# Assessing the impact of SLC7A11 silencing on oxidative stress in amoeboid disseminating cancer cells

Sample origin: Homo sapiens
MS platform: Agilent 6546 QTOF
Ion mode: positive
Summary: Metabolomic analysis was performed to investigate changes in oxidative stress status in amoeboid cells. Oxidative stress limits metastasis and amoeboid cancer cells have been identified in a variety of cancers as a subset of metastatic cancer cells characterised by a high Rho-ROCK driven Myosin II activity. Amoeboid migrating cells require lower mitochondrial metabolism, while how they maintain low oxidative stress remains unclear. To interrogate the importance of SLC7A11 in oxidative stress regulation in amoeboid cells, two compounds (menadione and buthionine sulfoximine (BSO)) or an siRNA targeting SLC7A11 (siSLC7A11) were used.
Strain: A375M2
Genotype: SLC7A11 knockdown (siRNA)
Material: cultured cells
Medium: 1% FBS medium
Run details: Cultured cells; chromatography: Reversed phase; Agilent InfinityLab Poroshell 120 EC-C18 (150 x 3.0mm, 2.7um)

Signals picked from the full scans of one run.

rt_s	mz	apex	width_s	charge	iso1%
656	437.231	3.8e3	7	-	-
657	472.255	1.4e4	5	2	44
657	102.942	8.0e3	136	-	-
658	318.140	1.9e4	5	-	-
658	155.081	1.9e4	6	-	-
658	296.159	1.7e4	6	-	-
658	301.112	7.7e3	4	-	-
658	101.070	6.1e3	5	-	-
658	261.129	4.9e3	87	-	-
658	921.519	4.1e3	4	-	-
659	764.781	4.4e3	67	-	-
660	683.230	4.2e3	7	-	-
661	968.470	4.2e3	9	-	-
661	962.728	4.0e3	14	-	-
662	348.114	1.4e4	5	-	-
662	494.267	1.4e4	5	-	-
662	277.114	1.3e4	6	-	-
662	1022.510	6.0e3	6	-	-
662	940.746	4.5e3	22	-	-
663	195.112	1.2e4	5	-	-
663	1022.221	5.2e3	5	-	-
664	430.240	1.2e4	4	-	-
664	922.002	5.5e3	68	-	-
664	1022.116	4.8e3	14	-	-
664	920.109	4.2e3	4	-	-
664	968.315	4.2e3	10	-	-
664	968.387	4.1e3	6	-	-
665	304.210	1.3e4	4	-	-
665	1022.174	5.9e3	19	-	-
665	182.189	5.6e3	5	-	-
665	1022.008	5.3e3	10	3	118
665	919.958	5.2e3	9	-	-
665	968.587	5.0e3	8	1	85
665	969.636	4.7e3	9	-	-
665	968.691	4.1e3	5	-	-
666	516.280	1.6e4	5	2	58
666	1022.392	5.6e3	7	-	-
666	1082.420	5.0e3	8	-	-
666	1022.248	4.5e3	10	-	-
666	968.421	4.0e3	12	-	-
666	780.753	4.0e3	43	-	-
666	876.385	3.9e3	7	-	-
667	968.536	6.3e3	11	-	-
667	1082.298	5.6e3	8	-	-
667	968.269	5.1e3	6	-	-
668	396.885	7.1e3	10	-	-
668	920.162	6.2e3	10	-	-
668	920.006	5.7e3	17	-	-
668	890.656	4.3e3	44	-	-
668	1082.548	4.3e3	5	-	-
669	572.859	4.3e3	10	-	-
669	1029.056	4.0e3	8	-	-
669	1000.674	3.8e3	6	-	-
670	538.292	1.6e4	5	2	56
670	808.742	4.6e3	9	-	-
670	968.330	4.0e3	11	-	-
671	970.690	4.4e3	7	-	-
671	830.726	4.3e3	17	-	-
672	921.988	5.7e3	8	-	-
672	868.672	5.1e3	5	-	-
672	824.711	4.4e3	48	-	-
672	984.711	4.3e3	19	-	-
672	1029.283	4.1e3	13	-	-
672	1022.266	4.0e3	8	-	-
673	1024.680	5.4e3	8	-	-
673	970.794	5.4e3	14	-	-
673	1022.652	4.9e3	36	-	-
673	970.633	4.8e3	10	-	-
673	1037.944	4.7e3	6	-	-
673	1022.439	4.7e3	10	-	-
674	560.306	1.4e4	5	2	52
674	304.152	9.1e3	6	-	-
674	1024.608	7.4e3	22	-	-
674	305.155	4.9e3	8	-	-
674	846.692	4.3e3	41	-	-
674	764.789	4.1e3	16	-	-
675	318.140	1.6e4	5	-	-
675	304.209	1.0e4	4	-	-
675	1024.557	4.2e3	8	-	-
675	1089.590	4.0e3	6	-	-
675	1044.629	4.0e3	9	-	-
676	297.086	7.5e3	5	-	-
676	374.915	7.1e3	19	-	-
676	1024.641	4.0e3	11	-	-
677	582.319	1.4e4	5	2	64
677	978.689	4.4e3	34	-	-
677	1024.379	3.9e3	6	-	-
679	309.125	1.3e4	6	-	-
679	201.101	4.0e3	7	-	-
681	604.331	1.3e4	5	2	55
681	572.853	4.9e3	15	-	-
681	940.747	3.9e3	6	-	-
681	1031.713	3.8e3	9	-	-
682	1092.180	4.5e3	7	-	-
683	396.893	6.9e3	15	-	-
683	824.716	4.9e3	34	-	-
684	284.137	1.4e4	6	-	-
684	626.344	1.2e4	6	2	53
684	352.124	7.7e3	4	-	-
684	132.080	6.2e3	4	-	-
